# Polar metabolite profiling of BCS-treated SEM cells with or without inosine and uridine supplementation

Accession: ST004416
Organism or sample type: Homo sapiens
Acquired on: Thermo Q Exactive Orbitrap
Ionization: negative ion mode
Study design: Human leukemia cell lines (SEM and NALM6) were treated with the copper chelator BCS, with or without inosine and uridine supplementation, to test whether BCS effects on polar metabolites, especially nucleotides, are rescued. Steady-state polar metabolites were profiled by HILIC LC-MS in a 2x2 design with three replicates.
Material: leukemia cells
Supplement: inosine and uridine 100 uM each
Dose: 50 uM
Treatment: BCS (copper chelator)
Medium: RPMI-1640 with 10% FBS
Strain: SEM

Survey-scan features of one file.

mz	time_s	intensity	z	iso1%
130.089	653	5.7e4	-	-
426.070	654	1.1e6	-	-
87.009	654	8.7e5	-	-
193.036	654	2.1e5	-	-
744.086	654	2.0e5	-	-
371.538	654	1.2e5	-	-
439.020	654	1.1e5	-	-
409.099	655	6.1e5	-	-
417.052	655	1.1e5	-	-
178.016	655	6.7e4	-	-
182.060	655	5.4e4	-	-
119.000	656	1.5e6	-	-
279.036	656	1.1e6	-	-
313.004	656	1.0e6	-	-
426.057	656	4.9e5	-	-
408.059	656	4.3e5	-	-
485.060	656	3.0e5	-	-
395.027	656	1.7e5	-	-
497.059	656	1.7e5	-	-
295.067	656	1.1e5	-	-
306.998	656	1.1e5	-	-
406.044	656	1.1e5	-	-
461.016	656	9.9e4	-	-
362.084	656	9.3e4	-	-
461.093	656	8.6e4	-	-
345.058	656	7.9e4	-	-
483.080	656	7.0e4	-	-
95.014	656	6.7e4	-	-
254.979	658	1.8e5	-	-
392.053	658	1.0e5	-	-
451.053	658	9.4e4	-	-
269.040	658	7.8e4	-	-
338.045	658	5.0e4	-	-
237.026	658	4.6e4	-	-
441.050	659	1.5e5	-	-
410.102	659	1.3e5	-	-
88.965	659	1.3e5	-	-
283.067	659	1.3e5	-	-
505.083	659	1.2e5	-	-
305.062	659	7.7e4	-	-
100.988	660	4.2e5	-	-
393.048	660	3.1e5	-	-
312.008	660	3.1e5	-	-
425.072	660	2.9e5	-	-
89.010	660	2.3e5	-	-
416.943	660	2.2e5	-	-
201.052	660	2.2e5	-	-
340.982	660	1.6e5	-	-
280.039	660	1.4e5	-	-
364.021	660	1.1e5	-	-
314.006	660	8.6e4	-	-
173.027	660	8.1e4	-	-
318.992	660	7.6e4	-	-
318.979	660	7.1e4	-	-
393.068	660	6.8e4	-	-
121.042	660	6.6e4	-	-
161.027	661	6.1e5	-	-
365.017	661	4.6e5	-	-
322.971	661	3.9e5	-	-
232.015	661	3.4e5	-	-
247.007	661	1.9e5	-	-
88.996	661	6.3e4	-	-
306.015	662	1.6e6	-	-
233.011	662	1.4e6	1	7
263.021	662	4.6e5	-	-
338.966	662	4.0e5	-	-
364.052	662	2.1e5	-	-
400.984	662	1.9e5	-	-
260.009	662	1.7e5	-	-
418.959	662	1.6e5	-	-
321.008	662	1.6e5	-	-
262.025	662	1.5e5	-	-
135.026	662	1.4e5	-	-
132.000	662	1.0e5	-	-
377.017	662	9.9e4	-	-
328.980	662	9.5e4	-	-
114.986	662	7.5e4	-	-
524.078	662	7.4e4	-	-
278.015	662	6.8e4	-	-
259.007	662	6.8e4	-	-
351.057	662	4.9e4	-	-
261.006	664	5.4e5	-	-
221.939	664	3.2e5	-	-
222.937	664	3.0e5	-	-
299.916	664	2.8e5	1	34
245.011	664	2.2e5	-	-
235.027	664	2.2e5	-	-
188.983	664	1.9e5	-	-
226.933	664	1.8e5	-	-
84.009	664	1.3e5	-	-
238.979	664	1.1e5	-	-
277.018	664	1.1e5	-	-
203.984	664	9.1e4	-	-
130.967	664	7.6e4	-	-
134.019	664	5.2e4	-	-
157.088	664	5.1e4	-	-
273.006	665	1.6e6	-	-
96.960	665	1.3e6	-	-
265.020	665	8.3e5	-	-
301.020	665	6.6e5	1	15
